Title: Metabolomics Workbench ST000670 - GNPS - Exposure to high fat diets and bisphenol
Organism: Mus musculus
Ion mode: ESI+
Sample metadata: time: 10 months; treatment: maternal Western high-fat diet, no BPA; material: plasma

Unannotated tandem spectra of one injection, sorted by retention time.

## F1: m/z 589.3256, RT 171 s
mz Int.
59.0622 438
119.0858 70
133.0634 34
263.1274 104
307.1225 29
397.2024 121
411.1807 61
531.2743 889
553.2546 53
569.2338 32
576.3332 302
576.4014 68
589.3285 1000

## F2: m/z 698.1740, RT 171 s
mz Int.
521.1394 116
531.2737 151
559.1668 45
576.3317 43
589.3270 259
594.1711 81
612.1849 32
618.1813 334
618.3450 57
618.3773 136
626.1586 34
638.1538 41
638.3076 35
656.1701 1000
698.1811 477

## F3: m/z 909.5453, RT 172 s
mz Int.
553.2563 1000
656.1691 206
698.1832 67
909.5493 116

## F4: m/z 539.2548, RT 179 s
mz Int.
104.1070 124
124.9986 39
131.0833 42
159.0799 300
175.0146 68
184.0731 1000
185.0754 225
231.0750 63
356.3234 52
379.2849 49
383.3322 425
483.1926 99
521.3773 403
537.6672 44
539.2557 838

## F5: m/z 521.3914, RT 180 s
mz Int.
59.0617 179
184.0710 117
247.2379 53
265.2484 46
283.1758 125
327.3344 77
339.2897 212
357.3002 160
374.3317 41
425.2954 160
450.3327 210
451.3606 79
461.2820 171
468.3429 1000
468.3906 289
468.4344 80
475.3219 46
521.3961 311

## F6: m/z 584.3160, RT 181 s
mz Int.
159.0799 355
184.0737 116
231.0763 75
253.1272 134
339.2863 86
371.1149 47
405.2755 39
425.2971 50
450.3441 41
468.3000 63
468.3463 299
468.3853 150
483.1942 69
521.2567 44
521.3428 561
521.3912 293
539.2544 824
584.3135 1000

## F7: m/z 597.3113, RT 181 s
mz Int.
59.0610 235
159.0793 199
253.1206 66
455.1376 90
468.3370 60
483.1884 154
521.3392 63
521.3818 183
537.2755 199
539.2523 938
555.2880 130
584.2107 245
584.3134 984
584.3577 67
584.4004 67
584.4667 214
584.5055 102
597.3074 1000

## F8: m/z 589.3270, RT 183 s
mz Int.
59.0623 481
119.0842 30
263.1276 84
397.1983 65
411.1812 37
531.2735 813
576.3338 235
589.3268 1000

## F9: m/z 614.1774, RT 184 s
mz Int.
531.2712 191
555.1727 62
576.3288 57
589.3262 1000
614.1820 479

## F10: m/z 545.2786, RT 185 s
mz Int.
149.0266 104
165.0334 55
167.0394 44
183.0402 227
184.0703 58
229.0031 351
276.2563 107
301.1354 193
379.1064 208
391.2983 51
397.3013 51
413.2676 718
413.3175 104
413.3453 104
435.1375 54
435.1732 1000
485.3620 57
545.2802 497

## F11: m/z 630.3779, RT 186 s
mz Int.
165.0899 294
431.3880 1000
531.2739 84
553.2560 31
607.4203 134
624.4460 476

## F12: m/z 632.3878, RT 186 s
mz Int.
102.1281 41
263.1288 40
431.3869 345
435.1683 49
531.2733 178
542.1432 48
570.1818 31
607.4059 40
607.4276 34
615.1743 46
616.1875 42
624.4478 217
630.1844 32
630.4028 1000
630.4690 37
632.3803 701

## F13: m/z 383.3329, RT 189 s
mz Int.
323.2243 86
341.2367 797
359.2475 637
367.2816 1000
383.3304 604

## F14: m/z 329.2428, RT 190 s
mz Int.
153.0700 27
172.1203 28
177.0715 29
229.1088 44
233.0370 55
327.0746 167
327.0982 59
327.2899 799
329.2421 1000

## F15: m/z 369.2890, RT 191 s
mz Int.
253.2520 164
271.2637 40
327.2886 1000
345.2991 362
351.3078 129
362.3295 60
369.2880 592

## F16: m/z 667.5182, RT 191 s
mz Int.
199.0215 41
219.1743 155
309.2115 41
327.2208 130
341.2368 146
345.2308 127
359.2471 83
383.2460 31
401.2547 37
515.3061 38
574.3815 72
597.4014 209
607.4982 253
625.5078 27
629.4011 572
629.4778 65
647.4777 21
667.5177 1000

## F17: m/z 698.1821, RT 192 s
mz Int.
327.2197 35
328.1967 34
329.2425 1000
341.2366 44
345.2324 59
367.2823 186
594.1718 42
607.4969 80
614.1812 72
616.1784 57
629.4049 125
631.5040 39
656.1664 287
667.5190 411
673.5320 313
674.1367 71
698.1796 146

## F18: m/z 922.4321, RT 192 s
mz Int.
367.2821 584
521.1369 24
594.1693 46
638.1580 56
656.1695 759
711.5735 51
922.4310 1000

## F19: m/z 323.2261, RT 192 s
mz Int.
56.9666 296
149.1307 128
249.1773 165
285.1669 265
302.3060 1000
323.2238 658

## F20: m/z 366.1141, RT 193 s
mz Int.
302.2948 65
302.3104 58
323.1113 30
323.2048 135
323.2255 135
341.2367 1000
359.2473 875

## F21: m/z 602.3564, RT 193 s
mz Int.
166.0221 29
184.0728 170
219.1721 46
341.3090 14
384.1905 52
443.2577 14
487.2774 166
518.3253 35
546.3523 333
578.4185 259
602.3560 1000

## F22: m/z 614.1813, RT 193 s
mz Int.
219.1755 53
384.1895 52
487.2817 61
546.3521 111
578.4175 102
602.3577 1000
614.1809 216

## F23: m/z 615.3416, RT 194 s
mz Int.
219.1757 42
329.2535 32
384.1874 61
441.2223 36
487.2763 78
496.1577 40
546.3506 150
555.1663 151
578.4169 99
602.3542 1000
615.3435 538

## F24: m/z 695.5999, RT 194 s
mz Int.
184.0727 143
350.3038 50
351.3076 1000
557.1660 164
615.3405 57
616.1748 931
616.3578 35
617.1826 91
618.1817 537
654.1762 34
676.2311 78
678.4717 523
695.6006 292

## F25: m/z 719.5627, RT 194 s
mz Int.
184.0729 15
350.3098 15
351.3083 339
557.1633 24
616.1755 147
618.1855 78
676.2325 26
677.3010 10
678.4727 60
695.3607 14
695.4641 24
695.5956 67
719.5621 1000

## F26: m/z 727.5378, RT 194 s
mz Int.
327.2206 49
341.2372 41
345.2317 48
351.3089 75
359.2465 43
383.2518 55
443.2680 169
607.4948 89
616.1757 39
667.5190 839
678.4713 31
719.5609 1000
727.5416 81

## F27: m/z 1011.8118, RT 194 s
mz Int.
327.2209 61
341.2402 36
345.2327 71
359.2458 46
383.2531 34
443.2690 125
607.4973 52
667.5187 1000
719.5608 278
727.5420 85
1011.8129 520

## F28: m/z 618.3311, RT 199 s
mz Int.
184.0731 408
369.3346 43
534.3923 195
552.4024 1000
618.3298 174

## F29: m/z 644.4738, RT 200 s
mz Int.
133.0643 28
177.0903 309
459.2616 56
500.1589 19
534.3930 62
552.4034 373
558.1647 18
559.1655 100
618.1831 584
618.3293 269
644.4746 1000

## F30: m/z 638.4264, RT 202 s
mz Int.
59.0618 80
165.0300 55
219.1741 1000
353.1858 65
354.1895 107
393.0805 43
494.2723 32
515.3080 49
526.2198 42
552.4001 90
574.3814 65
580.3738 80
580.4184 37
581.2819 48
582.2806 267
597.4003 835
638.4249 281
